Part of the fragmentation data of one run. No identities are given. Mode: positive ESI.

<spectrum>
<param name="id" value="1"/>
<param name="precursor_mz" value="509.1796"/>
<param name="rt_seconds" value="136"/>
<mz>147.020 165.030 321.028 377.091 399.308 433.154 437.149 489.217 493.214 506.243</mz>
<i>8 6 44 100 48 60 5 94 4 17</i>
</spectrum>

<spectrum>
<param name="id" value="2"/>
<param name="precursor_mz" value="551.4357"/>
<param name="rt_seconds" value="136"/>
<mz>313.209 321.030 377.091 399.307 433.153 437.148 489.215 506.245 509.379 534.280</mz>
<i>11 48 100 49 63 11 92 21 23 11</i>
</spectrum>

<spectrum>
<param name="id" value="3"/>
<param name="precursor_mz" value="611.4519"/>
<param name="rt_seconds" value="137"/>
<mz>321.031 331.217 377.091 399.310 433.152 489.215 509.369 551.437 569.230 569.417</mz>
<i>18 24 65 43 39 80 23 37 100 32</i>
</spectrum>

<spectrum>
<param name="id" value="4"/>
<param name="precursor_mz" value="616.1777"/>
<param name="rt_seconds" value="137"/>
<mz>377.089 391.356 435.348 489.218 559.468 569.228 577.481 595.492 612.516 616.177</mz>
<i>17 17 18 25 50 28 100 55 18 25</i>
</spectrum>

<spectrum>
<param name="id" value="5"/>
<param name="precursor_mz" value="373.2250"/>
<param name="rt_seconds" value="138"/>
<mz>151.096 333.301 350.326</mz>
<i>100 17 15</i>
</spectrum>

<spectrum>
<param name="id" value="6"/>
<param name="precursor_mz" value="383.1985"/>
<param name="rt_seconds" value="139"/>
<mz>119.087 151.096 333.300 338.276 350.326 378.273 378.359 383.195</mz>
<i>20 100 35 7 39 13 16 56</i>
</spectrum>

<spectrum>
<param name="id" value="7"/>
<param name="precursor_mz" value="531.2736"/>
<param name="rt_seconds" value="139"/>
<mz>119.086 133.065 184.073 383.197 506.360 524.370 531.273</mz>
<i>22 4 75 8 5 100 14</i>
</spectrum>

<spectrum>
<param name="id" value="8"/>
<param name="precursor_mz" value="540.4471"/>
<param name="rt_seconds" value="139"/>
<mz>133.086 177.113 184.073 327.199 383.195 506.358 523.423 524.369 531.276 540.443</mz>
<i>13 4 41 25 5 5 5 100 23 57</i>
</spectrum>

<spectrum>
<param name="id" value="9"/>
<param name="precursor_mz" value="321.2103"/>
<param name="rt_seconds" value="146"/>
<mz>56.969 71.953 130.939 135.120 289.251 300.288 321.207</mz>
<i>15 17 44 6 62 100 9</i>
</spectrum>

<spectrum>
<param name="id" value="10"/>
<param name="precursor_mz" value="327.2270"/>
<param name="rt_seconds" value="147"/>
<mz>137.023 149.093 237.148 289.251 300.289 310.167 321.202 327.228</mz>
<i>3 4 9 10 56 5 15 100</i>
</spectrum>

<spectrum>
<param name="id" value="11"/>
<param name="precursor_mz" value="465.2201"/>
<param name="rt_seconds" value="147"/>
<mz>220.123 235.147 300.289 321.211 327.080 327.228 331.145 339.218 357.231 381.263</mz>
<i>14 15 9 11 10 63 21 100 12 30</i>
</spectrum>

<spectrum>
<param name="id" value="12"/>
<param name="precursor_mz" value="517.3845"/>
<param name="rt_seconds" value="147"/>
<mz>220.121 235.145 327.227 331.146 339.219 357.228 362.231 381.268 441.311 517.390</mz>
<i>16 30 79 29 100 15 16 71 20 21</i>
</spectrum>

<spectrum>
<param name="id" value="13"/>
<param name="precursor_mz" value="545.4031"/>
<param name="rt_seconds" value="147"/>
<mz>235.148 300.289 321.214 327.228 339.220 381.266 517.351 517.374 517.393 545.401</mz>
<i>8 5 5 20 22 21 11 6 6 100</i>
</spectrum>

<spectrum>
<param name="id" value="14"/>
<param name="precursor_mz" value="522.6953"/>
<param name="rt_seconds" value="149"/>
<mz>239.150 283.176 452.397 479.393 482.321 496.340 496.421 501.377</mz>
<i>4 34 6 12 5 6 65 100</i>
</spectrum>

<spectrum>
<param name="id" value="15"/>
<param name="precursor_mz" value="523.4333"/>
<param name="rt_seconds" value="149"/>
<mz>184.074 283.175 403.206 452.397 479.396 496.345 496.420 501.378</mz>
<i>5 28 5 6 13 5 71 100</i>
</spectrum>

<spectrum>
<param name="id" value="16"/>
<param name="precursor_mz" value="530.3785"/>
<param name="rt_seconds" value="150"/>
<mz>125.000 184.074 341.305 506.360 524.372 530.380</mz>
<i>4 65 5 16 100 8</i>
</spectrum>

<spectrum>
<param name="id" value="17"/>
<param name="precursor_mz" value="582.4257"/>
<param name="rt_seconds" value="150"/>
<mz>184.072 341.304 487.280 503.253 524.371 546.354 562.328 582.427</mz>
<i>10 5 63 5 70 100 24 5</i>
</spectrum>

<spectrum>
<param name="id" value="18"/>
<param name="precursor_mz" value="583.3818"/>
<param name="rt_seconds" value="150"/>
<mz>219.175 487.280 524.371 525.375 546.353 562.327 583.385</mz>
<i>100 20 34 7 31 7 45</i>
</spectrum>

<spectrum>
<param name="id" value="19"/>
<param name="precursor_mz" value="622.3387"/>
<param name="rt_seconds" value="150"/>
<mz>219.174 487.281 524.370 525.374 546.353 562.321 583.383 622.342</mz>
<i>100 13 23 9 20 7 46 14</i>
</spectrum>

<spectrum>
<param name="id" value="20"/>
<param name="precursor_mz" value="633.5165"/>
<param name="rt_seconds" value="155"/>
<mz>279.231 297.243 315.254 428.374 435.347 559.471 577.481 595.491 612.417 612.518</mz>
<i>55 21 18 27 28 37 100 73 23 17</i>
</spectrum>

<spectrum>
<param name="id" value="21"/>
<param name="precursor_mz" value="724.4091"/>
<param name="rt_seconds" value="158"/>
<mz>88.114 695.355 722.092 724.407</mz>
<i>13 18 1 100</i>
</spectrum>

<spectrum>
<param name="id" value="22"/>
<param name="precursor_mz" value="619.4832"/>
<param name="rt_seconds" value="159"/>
<mz>133.086 149.023 177.111 195.122 339.250 391.341 408.369 619.489</mz>
<i>5 5 4 70 10 36 21 100</i>
</spectrum>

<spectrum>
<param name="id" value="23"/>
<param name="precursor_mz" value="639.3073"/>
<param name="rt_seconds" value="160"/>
<mz>195.122 339.249 391.341 408.368 527.186 582.244 583.248 619.489 622.313 639.310</mz>
<i>11 8 12 8 9 9 40 82 4 100</i>
</spectrum>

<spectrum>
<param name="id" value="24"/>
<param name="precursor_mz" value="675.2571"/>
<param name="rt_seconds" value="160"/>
<mz>391.340 526.180 527.185 582.245 583.247 619.488 622.313 639.310 675.260</mz>
<i>4 5 11 11 39 39 4 82 100</i>
</spectrum>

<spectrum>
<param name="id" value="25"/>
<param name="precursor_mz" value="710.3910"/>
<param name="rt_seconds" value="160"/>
<mz>583.249 619.487 639.309 675.258 710.394</mz>
<i>14 14 34 100 9</i>
</spectrum>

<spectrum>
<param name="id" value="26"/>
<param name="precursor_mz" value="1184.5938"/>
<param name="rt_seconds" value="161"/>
<mz>397.200 531.274 548.300 637.303 639.310 675.260 738.421 1184.598</mz>
<i>5 100 11 12 5 16 34 40</i>
</spectrum>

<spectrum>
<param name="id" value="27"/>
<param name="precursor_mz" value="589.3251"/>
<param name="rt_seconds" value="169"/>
<mz>59.063 263.127 397.201 411.181 531.274 576.331 589.326</mz>
<i>40 6 7 4 75 29 100</i>
</spectrum>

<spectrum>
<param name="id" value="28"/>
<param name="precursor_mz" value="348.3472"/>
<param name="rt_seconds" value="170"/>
<mz>57.072 71.087 85.104 123.116 239.236 313.273 331.285 348.346</mz>
<i>14 6 4 7 29 100 54 15</i>
</spectrum>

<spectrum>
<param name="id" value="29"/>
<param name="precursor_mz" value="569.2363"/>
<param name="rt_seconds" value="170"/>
<mz>239.238 257.247 313.273 331.284 348.351 569.228</mz>
<i>18 6 100 46 12 97</i>
</spectrum>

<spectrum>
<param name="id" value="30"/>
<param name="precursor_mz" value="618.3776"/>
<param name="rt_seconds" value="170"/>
<mz>88.113 239.237 313.274 331.285 348.347 531.273 569.228 618.376</mz>
<i>60 4 31 17 4 5 91 100</i>
</spectrum>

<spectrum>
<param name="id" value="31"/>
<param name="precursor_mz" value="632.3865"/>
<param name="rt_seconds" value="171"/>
<mz>102.127 313.273 331.284 531.272 569.228 618.176 618.378 618.476 632.390</mz>
<i>6 10 5 6 42 5 100 30 13</i>
</spectrum>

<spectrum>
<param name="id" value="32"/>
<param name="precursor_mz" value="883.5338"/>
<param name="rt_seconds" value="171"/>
<mz>553.254 569.227 618.376 618.477 632.388 883.530</mz>
<i>100 15 37 13 9 12</i>
</spectrum>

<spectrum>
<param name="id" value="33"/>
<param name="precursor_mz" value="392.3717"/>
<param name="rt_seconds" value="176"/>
<mz>149.023 150.026 151.097 167.033 168.037 191.069 209.082 280.162 392.372</mz>
<i>100 53 5 14 7 8 9 7 27</i>
</spectrum>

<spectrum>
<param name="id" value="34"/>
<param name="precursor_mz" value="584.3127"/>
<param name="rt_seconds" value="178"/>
<mz>131.084 159.080 175.016 231.077 253.121 483.193 539.254 584.312</mz>
<i>5 44 7 9 5 14 100 95</i>
</spectrum>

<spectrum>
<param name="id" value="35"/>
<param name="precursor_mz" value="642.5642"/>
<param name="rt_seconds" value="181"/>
<mz>151.075 263.129 397.201 417.373 510.392 531.272 538.389 557.383 610.429 642.561</mz>
<i>11 6 10 28 11 100 11 5 29 13</i>
</spectrum>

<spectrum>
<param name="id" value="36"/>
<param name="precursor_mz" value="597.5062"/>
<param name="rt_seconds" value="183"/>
<mz>59.064 219.175 263.127 397.199 411.188 531.274 553.259 562.493 576.331 589.327</mz>
<i>4 5 5 11 5 100 18 6 33 96</i>
</spectrum>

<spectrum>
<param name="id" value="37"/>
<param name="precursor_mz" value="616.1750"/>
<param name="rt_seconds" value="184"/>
<mz>219.173 531.273 553.252 562.490 569.228 576.333 589.324 597.305 597.445 616.174</mz>
<i>8 82 26 15 10 36 100 10 34 27</i>
</spectrum>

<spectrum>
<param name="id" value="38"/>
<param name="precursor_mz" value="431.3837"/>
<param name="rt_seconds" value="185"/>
<mz>149.022 167.033 191.070 209.079 279.157 391.282 431.386</mz>
<i>100 17 10 9 7 17 7</i>
</spectrum>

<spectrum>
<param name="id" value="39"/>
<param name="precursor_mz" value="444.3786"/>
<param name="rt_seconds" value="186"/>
<mz>59.062 149.022 167.032 191.069 209.079 279.162 312.297 391.282 431.344 431.385</mz>
<i>41 100 49 30 40 19 17 55 23 28</i>
</spectrum>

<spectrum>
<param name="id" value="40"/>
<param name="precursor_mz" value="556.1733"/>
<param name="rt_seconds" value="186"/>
<mz>149.024 159.078 209.078 342.240 357.065 373.098 391.283 444.344 444.382 539.257</mz>
<i>46 39 33 47 48 100 68 35 66 90</i>
</spectrum>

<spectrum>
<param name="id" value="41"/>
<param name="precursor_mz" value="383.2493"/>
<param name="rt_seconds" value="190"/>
<mz>253.251 327.289 341.237 345.300 351.307 359.243 362.327 383.254</mz>
<i>21 100 13 54 40 9 7 10</i>
</spectrum>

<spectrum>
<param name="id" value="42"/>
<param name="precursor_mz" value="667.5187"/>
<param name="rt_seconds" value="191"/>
<mz>327.289 341.236 345.298 351.309 359.248 443.339 599.405 599.464 607.499 667.518</mz>
<i>20 30 13 11 18 12 12 100 24 60</i>
</spectrum>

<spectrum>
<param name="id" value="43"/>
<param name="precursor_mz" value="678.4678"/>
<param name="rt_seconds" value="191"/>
<mz>184.072 327.219 327.287 341.236 359.247 431.385 599.464 607.495 667.518 678.467</mz>
<i>28 13 19 39 24 14 100 33 83 70</i>
</spectrum>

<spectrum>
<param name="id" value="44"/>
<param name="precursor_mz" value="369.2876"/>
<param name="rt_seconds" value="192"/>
<mz>341.235 359.243 359.279 369.290</mz>
<i>78 29 9 100</i>
</spectrum>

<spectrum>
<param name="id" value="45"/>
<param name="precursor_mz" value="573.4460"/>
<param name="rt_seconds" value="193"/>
<mz>301.139 341.236 359.247 369.290 383.280 401.298 413.263 573.440</mz>
<i>17 25 17 100 13 13 69 56</i>
</spectrum>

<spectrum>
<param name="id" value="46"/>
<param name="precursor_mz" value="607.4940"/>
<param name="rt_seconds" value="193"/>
<mz>219.174 341.233 384.193 573.443 580.368 597.400 602.355 602.481 607.494</mz>
<i>100 6 4 7 10 64 82 10 9</i>
</spectrum>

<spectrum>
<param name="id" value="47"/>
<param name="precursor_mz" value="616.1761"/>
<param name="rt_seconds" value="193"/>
<mz>219.174 341.237 359.245 369.289 580.369 597.401 602.352 602.480 607.482 616.174</mz>
<i>71 10 8 5 6 73 100 12 9 16</i>
</spectrum>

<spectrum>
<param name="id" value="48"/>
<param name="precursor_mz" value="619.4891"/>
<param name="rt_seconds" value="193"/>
<mz>219.173 339.247 341.235 413.266 597.396 602.353 602.480 616.175 616.342 619.490</mz>
<i>26 9 4 3 42 46 6 14 6 100</i>
</spectrum>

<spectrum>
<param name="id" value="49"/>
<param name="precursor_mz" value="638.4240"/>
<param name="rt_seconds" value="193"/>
<mz>59.063 219.173 339.251 597.398 602.353 607.490 616.172 619.327 619.489 638.425</mz>
<i>11 9 14 20 29 4 7 14 100 11</i>
</spectrum>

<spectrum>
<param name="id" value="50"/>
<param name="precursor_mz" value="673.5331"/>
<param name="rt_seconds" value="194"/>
<mz>219.173 329.243 339.250 597.400 602.353 616.179 619.332 619.490 638.425 673.531</mz>
<i>7 26 11 25 28 9 16 100 24 15</i>
</spectrum>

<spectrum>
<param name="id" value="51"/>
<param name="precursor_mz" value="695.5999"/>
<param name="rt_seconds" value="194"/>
<mz>329.240 351.306 597.398 602.355 616.174 619.331 619.485 638.423 673.528 695.594</mz>
<i>48 56 19 27 11 17 100 22 20 13</i>
</spectrum>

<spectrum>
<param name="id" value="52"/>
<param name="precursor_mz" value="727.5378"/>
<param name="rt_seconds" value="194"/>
<mz>329.242 351.307 443.267 597.398 602.352 607.498 619.489 638.427 667.516 673.534</mz>
<i>33 91 25 19 28 23 99 19 100 24</i>
</spectrum>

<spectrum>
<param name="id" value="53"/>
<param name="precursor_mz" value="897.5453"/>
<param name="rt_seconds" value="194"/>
<mz>329.243 341.235 351.307 443.266 553.255 602.354 607.497 619.489 638.429 667.514</mz>
<i>16 11 37 20 52 14 16 47 12 100</i>
</spectrum>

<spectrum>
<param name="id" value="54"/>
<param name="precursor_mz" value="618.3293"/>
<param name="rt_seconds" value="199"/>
<mz>342.239 367.281 391.283 436.342 444.377 618.326</mz>
<i>6 100 6 6 11 34</i>
</spectrum>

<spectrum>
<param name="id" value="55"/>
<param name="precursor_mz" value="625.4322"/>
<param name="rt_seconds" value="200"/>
<mz>342.238 367.280 391.278 436.342 444.375 618.186 618.331 618.474 625.431</mz>
<i>7 100 5 7 12 8 72 8 94</i>
</spectrum>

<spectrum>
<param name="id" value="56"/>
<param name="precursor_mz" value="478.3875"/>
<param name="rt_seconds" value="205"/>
<mz>88.112 149.022 301.141 356.292 413.265 449.331 478.384</mz>
<i>79 4 15 14 100 10 17</i>
</spectrum>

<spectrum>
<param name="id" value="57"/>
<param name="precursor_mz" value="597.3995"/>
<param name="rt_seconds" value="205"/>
<mz>219.173 301.140 356.291 413.263 449.337 478.360 478.389 562.484 597.400</mz>
<i>100 9 12 87 13 6 20 5 37</i>
</spectrum>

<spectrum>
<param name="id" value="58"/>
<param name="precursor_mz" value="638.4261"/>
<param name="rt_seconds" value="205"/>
<mz>59.063 219.173 301.139 356.288 413.264 449.338 478.388 580.388 597.401 638.427</mz>
<i>7 100 5 9 51 9 9 5 27 9</i>
</spectrum>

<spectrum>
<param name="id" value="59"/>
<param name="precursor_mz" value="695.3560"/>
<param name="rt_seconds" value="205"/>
<mz>59.062 581.277 637.318 654.338 659.296 695.356</mz>
<i>6 8 100 15 33 26</i>
</spectrum>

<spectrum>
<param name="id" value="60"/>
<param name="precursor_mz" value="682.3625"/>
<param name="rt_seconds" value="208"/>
<mz>184.073 353.187 425.323 525.217 534.392 552.401 581.279 637.340 665.345 682.365</mz>
<i>4 3 21 1 2 29 4 28 1 100</i>
</spectrum>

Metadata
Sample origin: Homo sapiens
Run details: material: plasma
Project: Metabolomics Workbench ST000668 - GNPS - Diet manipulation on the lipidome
